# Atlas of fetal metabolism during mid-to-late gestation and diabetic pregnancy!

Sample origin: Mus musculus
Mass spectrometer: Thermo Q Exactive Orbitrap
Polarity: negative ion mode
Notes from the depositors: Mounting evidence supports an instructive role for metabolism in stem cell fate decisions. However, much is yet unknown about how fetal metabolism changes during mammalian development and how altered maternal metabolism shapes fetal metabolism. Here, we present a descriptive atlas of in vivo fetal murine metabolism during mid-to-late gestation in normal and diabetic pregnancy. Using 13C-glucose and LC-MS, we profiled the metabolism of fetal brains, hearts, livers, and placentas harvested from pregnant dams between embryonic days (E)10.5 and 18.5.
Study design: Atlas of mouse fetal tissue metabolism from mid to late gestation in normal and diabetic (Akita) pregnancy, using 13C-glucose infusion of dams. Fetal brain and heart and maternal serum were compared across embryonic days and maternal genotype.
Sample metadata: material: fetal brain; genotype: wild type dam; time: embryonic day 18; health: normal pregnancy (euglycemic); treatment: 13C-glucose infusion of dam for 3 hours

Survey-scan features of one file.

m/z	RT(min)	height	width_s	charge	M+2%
814.5192	1.48	1.1e5	27	1	-
329.2482	1.48	1.0e5	33	-	-
283.3177	1.48	8.8e4	33	-	-
313.0770	1.48	8.5e4	18	-	-
88.1720	1.48	8.3e4	18	-	-
335.1505	1.48	8.1e4	27	-	-
362.2353	1.48	7.4e4	21	-	-
838.5201	1.48	6.7e4	21	-	-
645.4455	1.48	6.7e4	24	-	-
307.2629	1.48	6.5e4	18	-	-
345.1276	1.48	6.2e4	24	-	-
70.8157	1.48	6.0e4	21	-	-
90.9516	1.48	5.0e4	30	-	-
564.3412	1.48	4.6e4	18	-	-
88.0610	1.53	1.9e5	21	-	-
310.3100	1.53	1.9e5	27	-	-
285.2207	1.53	1.4e5	27	-	-
227.1099	1.53	1.3e5	24	-	-
267.0909	1.53	1.3e5	15	-	-
336.3255	1.53	1.3e5	27	-	-
722.5093	1.53	1.3e5	18	1	-
359.1434	1.53	1.2e5	21	-	-
384.3098	1.53	1.2e5	30	-	-
555.2697	1.53	1.1e5	24	-	-
248.0787	1.53	1.1e5	24	-	-
259.2446	1.53	9.6e4	18	-	-
373.1671	1.53	9.2e4	18	-	-
401.2886	1.53	8.5e4	24	-	-
342.2458	1.53	8.4e4	30	-	-
295.1217	1.53	8.1e4	21	-	-
182.9705	1.53	7.9e4	76	-	-
431.1347	1.53	7.8e4	33	-	-
368.2609	1.53	7.5e4	21	-	-
307.1932	1.53	7.1e4	24	-	-
357.1719	1.53	6.8e4	24	-	-
251.2002	1.53	6.8e4	18	-	-
483.2717	1.53	6.4e4	15	-	-
341.1771	1.53	6.3e4	21	-	-
309.2781	1.53	5.6e4	18	-	-
326.1454	1.53	5.4e4	27	-	-
84.9463	1.53	5.1e4	24	-	-
91.2871	1.53	5.0e4	30	-	-
250.1433	1.53	5.0e4	15	-	-
87.8370	1.53	4.7e4	24	-	-
93.6184	1.53	4.3e4	21	-	-
85.2818	1.53	2.7e4	18	-	-
298.2369	1.58	1.8e5	24	-	-
255.2741	1.58	1.8e5	27	-	-
341.2421	1.58	1.7e5	21	-	-
329.2676	1.58	1.6e5	21	-	-
280.2234	1.58	1.6e5	24	-	-
299.2572	1.58	1.4e5	18	-	-
271.2263	1.58	1.4e5	24	-	-
293.1774	1.58	1.3e5	21	-	-
270.2063	1.58	1.1e5	15	-	-
91.1757	1.58	1.0e5	36	-	-
509.2854	1.58	1.0e5	21	-	-
421.1530	1.58	9.8e4	24	-	-
331.2626	1.58	9.6e4	21	-	-
291.1226	1.58	9.4e4	21	-	-
391.2467	1.58	9.4e4	27	-	-
508.4703	1.58	9.2e4	12	-	-
763.5567	1.58	9.1e4	36	-	-
463.1629	1.58	8.6e4	15	-	-
307.2742	1.58	8.0e4	27	-	-
225.1845	1.58	7.5e4	18	-	-
269.0885	1.58	7.5e4	12	-	-
327.1619	1.58	7.2e4	12	-	-
255.2054	1.58	6.8e4	24	-	-
313.2367	1.58	6.4e4	21	-	-
341.2680	1.58	6.1e4	27	-	-
278.2991	1.58	6.0e4	24	-	-
85.1703	1.58	5.8e4	27	-	-
714.5038	1.58	5.5e4	27	-	-
343.1566	1.58	5.4e4	21	-	-
799.5611	1.58	4.9e4	30	-	-
301.2152	1.58	4.8e4	18	-	-
91.0629	1.58	3.4e4	18	-	-
485.4093	1.58	3.0e4	18	-	-
599.3171	1.63	1.8e5	30	-	-
185.1529	1.63	1.8e5	15	-	-
255.1875	1.63	1.7e5	27	-	-
265.1066	1.63	1.7e5	18	-	-
239.0584	1.63	1.6e5	30	-	-
269.1383	1.63	1.5e5	12	-	-
341.2789	1.63	1.2e5	30	-	-
244.1360	1.63	1.1e5	9	-	-
253.1433	1.63	1.1e5	12	-	-
412.1872	1.63	1.1e5	18	-	-
823.5759	1.63	1.0e5	36	1	-
283.2091	1.63	1.0e5	27	-	-
401.1582	1.63	9.6e4	15	-	-
91.2419	1.63	8.8e4	21	-	-
400.3046	1.63	8.1e4	21	-	-
597.3011	1.63	6.8e4	21	-	-
70.3166	1.63	5.9e4	27	-	-
801.5696	1.63	5.5e4	30	-	-
294.2789	1.63	5.4e4	24	-	-
356.2785	1.63	5.1e4	24	-	-
197.1528	1.63	5.0e4	24	-	-
